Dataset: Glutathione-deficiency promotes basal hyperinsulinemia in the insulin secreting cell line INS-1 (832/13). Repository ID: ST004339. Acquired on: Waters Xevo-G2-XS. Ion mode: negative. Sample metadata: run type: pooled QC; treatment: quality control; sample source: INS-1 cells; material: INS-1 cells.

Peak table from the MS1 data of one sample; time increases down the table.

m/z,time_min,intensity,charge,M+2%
685.340,2.72,2.2e4,1,41
450.298,2.72,1.2e4,1,-
922.547,2.72,1.1e4,1,-
276.930,2.73,9.3e3,-,-
400.101,2.73,7.4e3,-,-
311.223,2.73,6.0e3,-,-
928.591,2.73,6.1e4,-,-
924.560,2.73,5.5e4,1,-
130.888,2.73,2.3e4,1,-
128.890,2.73,1.9e4,1,-
235.074,2.73,5.7e3,-,-
507.270,2.74,3.6e4,-,-
630.332,2.74,1.1e4,1,79
930.601,2.74,9.2e3,1,-
92.926,2.74,9.0e3,-,-
658.416,2.75,1.4e4,1,-
483.270,2.76,4.7e4,1,5
94.924,2.76,8.1e3,-,-
536.370,2.76,6.5e3,1,-
398.103,2.76,2.1e4,-,-
522.269,2.76,7.9e3,-,-
242.959,2.77,9.3e3,-,-
765.544,2.77,7.9e3,-,-
532.301,2.77,3.7e4,1,-
531.309,2.77,3.1e4,-,-
481.255,2.77,3.0e4,1,-
606.326,2.77,2.7e4,1,36
713.560,2.77,1.6e4,1,21
763.550,2.77,1.3e4,-,-
586.353,2.77,1.2e4,1,24
200.128,2.77,5.5e3,-,-
900.560,2.78,3.2e4,1,-
584.345,2.78,2.6e4,1,-
534.354,2.78,2.3e4,1,-
311.167,2.78,1.3e4,-,-
332.058,2.78,1.1e4,-,-
307.110,2.78,9.4e3,1,-
730.369,2.78,8.8e3,-,-
373.101,2.78,8.7e3,-,-
602.300,2.78,7.9e4,1,-
